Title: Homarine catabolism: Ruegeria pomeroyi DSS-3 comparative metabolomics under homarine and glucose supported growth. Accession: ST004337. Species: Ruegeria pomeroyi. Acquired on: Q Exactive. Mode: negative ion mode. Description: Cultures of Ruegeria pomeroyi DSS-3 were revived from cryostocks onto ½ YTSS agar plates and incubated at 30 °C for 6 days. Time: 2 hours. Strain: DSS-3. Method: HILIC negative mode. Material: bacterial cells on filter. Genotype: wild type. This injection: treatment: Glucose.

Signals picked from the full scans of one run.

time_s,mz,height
592,195.0436,3.5e4
593,247.1190,3.5e4
594,210.9374,3.6e4
595,98.9727,5.6e4
595,252.9414,4.9e4
596,128.8910,2.7e5
596,267.0962,8.2e4
596,227.1034,4.8e4
597,128.0342,1.7e5
597,96.9209,1.4e5
597,207.0293,7.2e4
597,281.0909,6.7e4
597,116.0705,3.9e4
598,215.0323,3.1e5
598,132.8667,3.1e5
598,134.8640,1.9e5
598,259.9206,5.3e4
598,185.0215,4.9e4
598,303.0727,4.8e4
599,66.0085,1.2e5
599,144.8687,7.9e4
599,146.8657,7.8e4
599,276.9316,7.5e4
599,100.0028,3.3e4
599,139.0503,3.3e4
599,121.0508,2.4e5
599,186.0778,1.8e5
599,93.0082,1.1e5
599,336.8984,1.1e5
599,90.0085,8.9e4
599,189.0772,8.7e4
599,61.0163,7.9e4
599,110.8978,7.6e4
599,187.0612,7.3e4
599,89.0133,5.3e4
599,216.0884,5.0e4
599,164.0456,4.4e4
599,138.0298,3.9e4
599,178.0613,3.9e4
600,131.0353,2.8e5
600,130.0400,2.8e5
600,157.0510,2.7e5
600,171.0668,2.7e5
600,120.0555,2.6e5
600,133.0509,2.5e5
600,163.0616,2.2e5
600,118.0399,2.0e5
600,107.0432,1.9e5
600,122.0348,1.8e5
600,159.0668,1.6e5
600,175.0611,1.4e5
600,177.0773,1.2e5
600,173.0820,9.8e4
600,172.0620,9.3e4
600,116.0242,8.4e4
600,198.0779,7.8e4
600,146.0713,7.6e4
600,96.0554,7.6e4
600,161.0824,7.2e4
600,162.0776,7.0e4
600,225.0889,6.9e4
600,214.0812,6.8e4
600,200.0936,6.7e4
600,210.0781,6.6e4
600,133.0396,6.2e4
600,146.0350,6.0e4
600,158.0463,5.9e4
600,165.0772,5.9e4
600,201.0770,5.9e4
600,183.0669,5.6e4
600,184.0620,5.5e4
600,179.0558,5.4e4
600,120.0192,5.3e4
600,185.0823,5.0e4
600,228.0886,4.8e4
600,151.0616,4.4e4
600,134.8825,4.4e4
600,156.0558,4.3e4
600,383.1142,4.2e4
600,108.0385,4.2e4
600,174.0774,3.5e4
600,203.0928,3.4e4
600,191.0933,3.4e4
601,130.9951,1.7e5
601,152.8827,7.7e4
601,74.9606,6.2e4
601,160.0610,4.9e4
601,129.8918,4.8e4
602,128.9980,2.3e5
602,225.0255,2.0e5
602,132.9532,1.6e5
602,245.0430,9.9e4
602,136.8620,9.8e4
602,227.0226,6.7e4
602,242.1033,6.6e4
602,173.8279,6.4e4
602,337.8979,4.5e4
603,223.0285,2.3e5
603,155.9102,1.9e5
603,200.9999,1.8e5
